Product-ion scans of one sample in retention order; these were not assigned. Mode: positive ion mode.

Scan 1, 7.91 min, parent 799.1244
[149.0213, 285]
[150.0241, 75]
[168.0420, 32]
[184.0695, 67]
[184.0826, 50]
[279.1590, 82]
[280.1603, 21]
[391.2857, 1000]
[392.2845, 426]
[392.3131, 49]
[739.5312, 267]

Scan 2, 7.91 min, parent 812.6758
[184.0725, 319]
[264.2662, 20]
[265.2685, 29]
[503.8465, 14]
[614.5999, 14]
[614.6140, 28]
[618.6117, 16]
[627.5338, 23]
[629.5886, 14]
[630.6121, 16]
[631.6288, 37]
[632.5925, 13]
[632.6262, 71]
[640.6055, 127]
[753.5974, 11]
[764.5906, 267]
[765.5935, 26]
[783.6712, 11]
[794.6773, 274]
[799.1356, 13]
[801.6831, 1000]
[802.6675, 20]
[802.7034, 34]
[810.0757, 13]

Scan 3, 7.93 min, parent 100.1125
[53.0405, 28]
[55.0567, 1000]
[58.0699, 51]
[83.0877, 641]
[100.1146, 790]

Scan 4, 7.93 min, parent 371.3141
[59.0636, 1000]
[71.0841, 84]
[83.0510, 121]
[84.0793, 61]
[88.1129, 481]
[89.1151, 187]
[101.0600, 299]
[102.1301, 67]
[111.0466, 105]
[129.0563, 676]
[147.0654, 301]
[241.1780, 51]
[259.1843, 213]
[259.1905, 106]
[267.0064, 594]
[268.2609, 162]
[313.1989, 117]
[313.2439, 234]
[354.3737, 311]
[355.0661, 499]
[371.3124, 892]

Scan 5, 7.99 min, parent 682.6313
[59.0634, 17]
[60.0848, 9]
[88.1127, 338]
[89.1153, 29]
[236.2428, 12]
[245.1029, 6]
[280.2689, 20]
[282.2726, 13]
[339.2854, 7]
[369.3622, 11]
[370.3625, 8]
[383.3215, 35]
[391.2667, 12]
[496.2661, 13]
[553.3210, 33]
[577.5655, 86]
[577.5882, 10]
[577.6088, 32]
[595.5828, 62]
[609.3710, 20]
[609.3961, 10]
[609.4214, 20]
[622.3169, 35]
[646.5977, 35]
[646.6329, 10]
[647.5681, 15]
[664.6183, 128]
[665.4556, 292]
[665.5762, 10]
[682.6260, 1000]

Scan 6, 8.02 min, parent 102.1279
[53.0044, 8]
[57.0725, 16]
[58.0679, 34]
[59.8994, 7]
[60.0482, 437]
[60.0848, 364]
[72.0823, 5]
[74.0979, 21]
[102.1295, 1000]

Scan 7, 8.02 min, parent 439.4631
[88.1131, 630]
[102.1290, 74]
[239.1606, 39]
[240.1481, 39]
[338.2028, 92]
[338.2222, 23]
[352.1932, 71]
[352.3527, 282]
[422.2318, 77]
[422.3580, 155]
[439.4601, 1000]

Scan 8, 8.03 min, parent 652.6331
[59.0623, 46]
[60.0474, 5]
[88.1116, 22]
[121.1041, 10]
[137.1346, 14]
[261.1086, 36]
[261.1196, 8]
[262.1524, 15]
[263.2310, 41]
[268.2548, 8]
[286.2781, 8]
[339.2730, 9]
[353.2756, 13]
[355.2883, 247]
[379.2870, 109]
[407.3237, 41]
[435.3358, 71]
[435.3572, 66]
[491.4111, 31]
[519.4349, 50]
[519.4587, 16]
[519.4714, 11]
[547.4675, 22]
[565.3974, 22]
[575.4993, 70]
[616.6130, 12]
[617.5396, 52]
[617.5611, 28]
[617.6351, 6]
[634.6052, 75]
[634.6356, 32]
[635.5718, 6]
[635.6020, 12]
[652.6309, 1000]

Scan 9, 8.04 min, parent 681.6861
[59.0630, 185]
[60.0597, 12]
[60.0668, 27]
[60.0837, 47]
[88.1123, 63]
[309.0318, 24]
[440.2074, 29]
[495.2589, 15]
[496.2636, 75]
[496.2808, 83]
[551.3170, 78]
[551.3371, 36]
[552.3243, 200]
[576.5785, 78]
[604.5206, 51]
[604.5983, 63]
[607.3953, 76]
[607.6161, 25]
[608.3938, 399]
[621.2937, 43]
[621.6139, 34]
[664.4510, 1000]

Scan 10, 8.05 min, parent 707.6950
[88.1132, 224]
[262.2542, 26]
[280.2627, 7]
[584.5670, 14]
[602.5866, 146]
[620.5926, 60]
[705.4651, 6]
[707.6995, 1000]

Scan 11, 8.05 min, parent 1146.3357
[221.0849, 12]
[266.9964, 32]
[281.0485, 55]
[297.0737, 47]
[341.0063, 94]
[355.0575, 101]
[355.0752, 67]
[371.1038, 229]
[429.0689, 24]
[429.0865, 13]
[429.1029, 35]
[445.1241, 202]
[503.1046, 38]
[519.1295, 36]
[577.1232, 19]
[593.1400, 10]
[809.5825, 11]
[825.6770, 11]
[835.1678, 45]
[835.6961, 90]
[836.1429, 56]
[836.1908, 45]
[837.6628, 34]
[838.6446, 34]
[838.6738, 30]
[1086.5763, 103]
[1086.6388, 64]
[1111.2581, 258]
[1111.3153, 91]
[1146.3403, 1000]

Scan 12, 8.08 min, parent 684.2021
[73.0491, 7]
[88.1136, 6]
[147.0598, 14]
[207.0321, 22]
[221.0869, 63]
[223.0457, 6]
[266.9985, 13]
[281.0474, 29]
[341.0141, 150]
[355.0711, 141]
[400.9895, 8]
[415.0375, 8]
[429.0882, 225]
[489.0520, 12]
[563.0930, 13]
[684.2016, 1000]

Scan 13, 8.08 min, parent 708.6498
[88.0826, 22]
[88.1134, 1000]
[89.1154, 84]
[149.0285, 26]
[262.2472, 21]
[413.2754, 21]
[495.2453, 23]
[495.2697, 35]
[551.3159, 49]
[585.5494, 13]
[591.5707, 51]
[602.5953, 51]
[603.5628, 19]
[603.5932, 270]
[607.3836, 103]
[621.5880, 131]
[621.6208, 59]
[663.4448, 142]
[663.4697, 142]
[667.2418, 284]
[673.5979, 14]
[690.5101, 41]
[691.4662, 14]
[708.6431, 644]

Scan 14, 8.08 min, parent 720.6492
[59.0627, 35]
[83.0910, 28]
[100.1125, 207]
[184.0741, 21]
[262.2487, 57]
[263.2499, 47]
[263.2673, 8]
[280.2605, 17]
[281.2698, 13]
[282.2708, 17]
[313.1383, 16]
[320.1948, 14]
[330.1721, 18]
[367.3291, 10]
[391.2848, 10]
[579.5020, 36]
[579.5233, 65]
[579.5358, 161]
[585.5614, 31]
[602.5599, 6]
[602.5891, 68]
[603.5587, 21]
[603.5888, 354]
[605.5411, 62]
[620.5934, 12]
[621.6021, 168]
[621.6267, 13]
[647.6146, 19]
[660.4940, 36]
[720.6443, 1000]

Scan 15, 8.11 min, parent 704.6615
[59.0622, 78]
[184.0712, 139]
[185.0683, 24]
[370.3411, 10]
[563.5696, 13]
[628.6007, 63]
[646.6069, 20]
[704.6688, 1000]

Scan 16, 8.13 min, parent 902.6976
[184.0730, 142]
[719.6201, 10]
[815.6987, 767]
[843.6133, 48]
[844.6782, 17]
[902.6937, 1000]

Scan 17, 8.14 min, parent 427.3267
[86.0996, 20]
[88.1164, 10]
[93.0692, 7]
[102.1279, 11]
[118.9206, 8]
[136.9265, 13]
[139.1144, 34]
[162.9465, 114]
[184.0735, 19]
[185.1184, 74]
[222.0209, 45]
[264.2618, 70]
[264.2762, 47]
[295.2008, 25]
[308.2087, 9]
[368.2318, 21]
[376.4018, 56]
[418.3252, 163]
[418.8359, 22]
[427.3257, 1000]

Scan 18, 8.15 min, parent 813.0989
[184.0735, 1000]
[650.6550, 511]
[809.5708, 285]
[809.6531, 143]

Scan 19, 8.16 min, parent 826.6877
[184.0720, 257]
[614.6149, 16]
[654.6160, 114]
[778.6019, 211]
[808.6916, 10]
[815.6979, 1000]
[816.7055, 30]

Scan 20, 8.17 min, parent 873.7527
[184.0726, 138]
[815.6973, 1000]
[873.7467, 237]

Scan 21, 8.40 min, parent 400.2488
[74.1001, 14]
[88.1134, 1000]
[89.1200, 14]
[102.1292, 28]
[121.0652, 19]
[165.0916, 33]
[199.0752, 20]
[211.1608, 10]
[271.1522, 103]
[299.1230, 15]
[299.1548, 21]
[300.1735, 26]
[311.3022, 19]
[340.3445, 29]
[383.1822, 10]
[383.2775, 103]
[383.3006, 18]
[383.3624, 14]
[400.2514, 398]

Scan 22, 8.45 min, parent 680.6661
[59.0633, 134]
[236.2332, 5]
[263.2325, 7]
[369.3494, 7]
[379.2848, 5]
[381.2978, 66]
[383.3150, 58]
[407.3250, 8]
[409.3231, 8]
[435.3457, 39]
[437.3590, 15]
[463.3798, 7]
[491.4080, 8]
[493.4333, 6]
[495.2623, 18]
[519.4352, 7]
[547.4723, 35]
[551.3281, 22]
[575.4880, 6]
[603.5328, 19]
[604.6049, 38]
[607.3887, 32]
[622.6049, 6]
[645.5812, 5]
[662.6366, 12]
[663.4491, 111]
[663.5631, 13]
[678.5008, 5]
[680.6644, 1000]

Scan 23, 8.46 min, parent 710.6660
[88.0749, 30]
[88.1132, 1000]
[89.1167, 132]
[236.2347, 46]
[237.2412, 34]
[587.5956, 51]
[604.6086, 90]
[605.6061, 608]
[622.5990, 36]
[623.6174, 324]
[666.5798, 80]
[708.4666, 51]

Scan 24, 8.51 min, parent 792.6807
[88.1128, 77]
[133.0657, 9]
[143.1216, 5]
[184.0727, 7]
[308.2961, 15]
[387.2964, 35]
[491.3778, 44]
[493.3902, 112]
[495.4040, 44]
[519.3895, 16]
[519.4106, 48]
[577.5276, 18]
[603.5377, 91]
[607.5321, 15]
[607.5535, 9]
[607.5814, 24]
[625.5528, 8]
[641.5524, 38]
[651.5361, 11]
[705.5044, 9]
[733.4404, 12]
[739.7358, 9]
[774.6152, 12]
[775.6316, 34]
[775.6592, 9]
[792.6744, 1000]

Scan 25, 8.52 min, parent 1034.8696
[306.2841, 18]
[307.2878, 31]
[308.2980, 24]
[309.3002, 25]
[413.2672, 114]
[610.5267, 18]
[611.5308, 19]
[612.5406, 28]
[614.5630, 15]
[644.5948, 1000]
[974.5104, 13]
[974.6948, 28]
[999.7997, 13]
[1017.7971, 137]
[1031.5415, 13]
[1034.8590, 614]

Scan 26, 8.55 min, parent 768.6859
[59.0691, 6]
[88.1129, 156]
[102.1315, 5]
[184.0705, 43]
[282.2775, 115]
[308.2987, 11]
[310.3055, 9]
[389.3079, 112]
[489.3115, 19]
[495.4002, 14]
[509.4134, 27]
[514.3539, 9]
[551.4804, 20]
[579.5327, 44]
[627.5311, 75]
[654.5929, 11]
[654.6308, 8]
[670.6072, 11]
[686.5671, 10]
[686.5859, 10]
[708.5131, 8]
[708.5844, 28]
[709.5259, 11]
[710.5300, 6]
[710.5649, 28]
[733.5997, 6]
[750.5403, 9]
[750.5762, 9]
[751.5723, 23]
[768.6823, 1000]

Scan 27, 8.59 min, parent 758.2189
[147.0650, 13]
[184.0725, 163]
[207.0310, 13]
[221.0835, 21]
[266.9992, 10]
[281.0490, 113]
[295.1049, 8]
[341.0193, 49]
[355.0686, 37]
[415.0354, 42]
[429.0880, 71]
[474.9905, 6]
[489.0523, 6]
[503.1071, 98]
[563.0775, 6]
[673.5596, 9]
[673.6238, 19]
[741.2001, 9]
[756.1473, 6]
[758.2164, 1000]

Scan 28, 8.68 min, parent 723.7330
[88.1135, 341]
[250.2522, 10]
[264.2684, 23]
[282.2775, 9]
[369.3514, 35]
[370.3544, 41]
[600.6017, 14]
[618.6160, 203]
[624.6284, 15]
[636.6288, 92]
[663.4572, 7]
[688.5699, 5]
[706.5066, 7]
[723.7315, 1000]

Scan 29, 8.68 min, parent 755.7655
[59.0595, 10]
[74.0987, 24]
[88.1137, 176]
[132.1426, 8]
[365.1369, 46]
[365.2061, 17]
[650.6403, 55]
[668.6293, 50]
[668.6525, 75]
[670.5992, 16]
[670.6129, 38]
[673.6052, 28]
[673.6238, 39]
[673.6600, 16]
[695.5693, 24]
[695.6010, 10]
[697.5529, 10]
[697.5939, 19]
[738.6035, 20]
[755.7609, 1000]

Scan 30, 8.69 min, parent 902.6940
[88.1137, 42]
[293.2111, 160]
[575.5027, 529]
[603.4660, 38]
[603.5342, 38]
[605.4745, 531]
[605.5482, 27]
[629.4760, 1000]
[631.4915, 53]
[659.6154, 35]
[740.7231, 35]
[815.6821, 57]
[842.5235, 45]
[843.6179, 297]
[867.6973, 73]
[885.7137, 167]
[885.7556, 37]

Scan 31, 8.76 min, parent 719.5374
[59.0615, 5]
[88.1135, 11]
[266.2816, 15]
[333.2096, 6]
[369.3539, 5]
[370.3571, 18]
[602.6259, 13]
[604.5356, 10]
[612.2484, 14]
[620.6268, 150]
[633.6306, 5]
[659.5086, 10]
[701.6837, 7]
[702.5374, 6]
[702.6279, 6]
[719.5300, 1000]

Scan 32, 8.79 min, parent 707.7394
[88.1130, 225]
[262.2616, 6]
[266.2929, 6]
[337.2787, 7]
[369.3500, 7]
[409.3611, 30]
[410.3724, 22]
[413.2591, 9]
[524.5038, 13]
[602.6346, 9]
[608.6210, 14]
[620.6260, 76]
[630.5349, 44]
[644.6227, 14]
[662.6608, 14]
[667.2393, 33]
[672.5814, 80]
[672.6204, 14]
[707.7393, 1000]

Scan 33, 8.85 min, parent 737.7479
[88.1136, 505]
[264.2679, 61]
[282.2781, 8]
[602.6240, 5]
[614.6234, 25]
[632.6331, 328]
[650.6431, 149]
[702.5765, 8]
[735.3895, 11]
[737.7473, 1000]

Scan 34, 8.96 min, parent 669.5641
[59.0629, 12]
[119.0889, 16]
[133.0975, 13]
[135.1189, 16]
[147.1107, 12]
[149.1328, 23]
[161.1307, 14]
[163.1495, 13]
[175.1487, 16]
[189.1637, 10]
[217.1963, 7]
[219.2093, 12]
[229.1961, 11]
[243.2109, 13]
[247.2362, 8]
[257.2234, 19]
[259.2352, 13]
[261.2529, 14]
[279.0827, 9]
[279.0971, 10]
[299.2075, 10]
[301.2127, 50]
[301.2317, 19]
[367.3362, 35]
[369.3529, 575]
[370.3370, 7]
[370.3488, 15]
[398.3642, 17]
[413.2702, 12]
[426.4007, 7]
[607.8353, 9]
[634.5773, 60]
[651.5999, 15]
[651.6412, 24]
[652.5837, 15]
[669.5555, 1000]

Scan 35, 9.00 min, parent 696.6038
[147.1152, 17]
[161.1319, 32]
[233.2242, 17]
[243.2104, 18]
[259.2424, 21]
[275.2003, 18]
[287.2753, 27]
[293.2116, 122]
[310.3151, 18]
[311.2213, 132]
[328.3165, 16]
[346.3361, 17]
[369.3493, 1000]
[397.3291, 60]
[409.2692, 13]
[423.3507, 62]
[425.3670, 23]
[437.3589, 58]
[439.3779, 25]
[451.3842, 21]
[493.4171, 14]
[509.4660, 14]
[523.4734, 15]
[549.4882, 23]
[563.5055, 57]
[579.5179, 18]
[581.5397, 348]
[652.6526, 14]
[660.6544, 15]
[660.6717, 15]
[661.5799, 16]
[678.6805, 192]
[679.5637, 75]
[679.5938, 16]
[686.6434, 38]
[696.6008, 816]

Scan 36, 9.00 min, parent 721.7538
[59.0631, 21]
[88.1136, 205]
[336.2241, 6]
[337.2695, 13]
[338.2739, 7]
[369.3444, 10]
[370.3533, 21]
[397.2838, 31]
[423.3852, 6]
[424.3927, 6]
[451.2110, 15]
[451.2272, 8]
[580.5287, 24]
[616.6442, 19]
[622.6349, 24]
[622.6505, 10]
[634.6473, 88]
[635.6558, 26]
[653.6498, 29]
[653.6804, 19]
[686.5516, 8]
[686.6122, 38]
[704.6213, 10]
[721.7474, 1000]

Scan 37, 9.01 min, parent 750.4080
[88.1128, 65]
[310.3118, 33]
[432.3544, 17]
[693.3524, 13]
[709.3782, 1000]
[750.4093, 186]

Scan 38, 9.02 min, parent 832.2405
[88.1124, 8]
[147.0655, 7]
[207.0297, 9]
[221.0838, 29]
[266.9998, 7]
[281.0504, 54]
[295.0977, 7]
[341.0205, 22]
[355.0709, 177]
[369.1203, 9]
[400.9818, 8]
[415.0382, 23]
[429.0917, 30]
[503.1046, 23]
[575.4985, 6]
[577.1128, 5]
[577.1319, 8]
[600.5061, 14]
[601.5085, 11]
[772.5991, 12]
[772.6310, 9]
[773.5009, 6]
[815.2055, 10]
[832.2357, 1000]

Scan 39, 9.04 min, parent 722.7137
[59.0629, 81]
[88.1121, 13]
[263.2317, 21]
[264.2697, 8]
[369.3520, 17]
[423.3475, 43]
[425.3630, 305]
[435.3455, 12]
[437.3621, 16]
[449.3628, 167]
[451.2332, 10]
[451.3769, 21]
[452.2255, 9]
[463.3765, 80]
[465.3928, 11]
[477.3952, 90]
[491.4094, 30]
[505.4208, 18]
[519.4437, 22]
[521.4559, 20]
[533.4529, 32]
[535.4724, 19]
[547.4688, 82]
[561.4867, 78]
[575.5023, 179]
[589.5197, 15]
[607.5608, 64]
[623.6412, 8]
[646.6484, 36]
[660.8381, 10]
[687.6954, 9]
[704.6873, 51]
[705.4819, 8]
[705.5266, 8]
[705.6021, 18]
[722.7115, 1000]

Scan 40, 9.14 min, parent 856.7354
[88.1129, 70]
[184.0703, 6]
[545.4540, 49]
[545.4743, 19]
[547.4707, 20]
[569.4519, 6]
[571.4847, 6]
[574.4814, 6]
[597.4869, 56]
[599.4960, 16]
[599.5156, 18]
[600.5274, 10]
[601.5239, 9]
[625.5282, 11]
[758.6669, 6]
[761.4935, 83]
[761.5204, 28]
[763.5447, 11]
[773.5502, 68]
[791.5504, 114]
[821.5748, 14]
[821.6113, 35]
[838.7695, 6]
[839.6472, 10]
[839.6772, 7]
[856.7319, 1000]

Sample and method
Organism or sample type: Homo sapiens
Material: plasma
Method: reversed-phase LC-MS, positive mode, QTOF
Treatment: rest
Clinical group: healthy control
Title: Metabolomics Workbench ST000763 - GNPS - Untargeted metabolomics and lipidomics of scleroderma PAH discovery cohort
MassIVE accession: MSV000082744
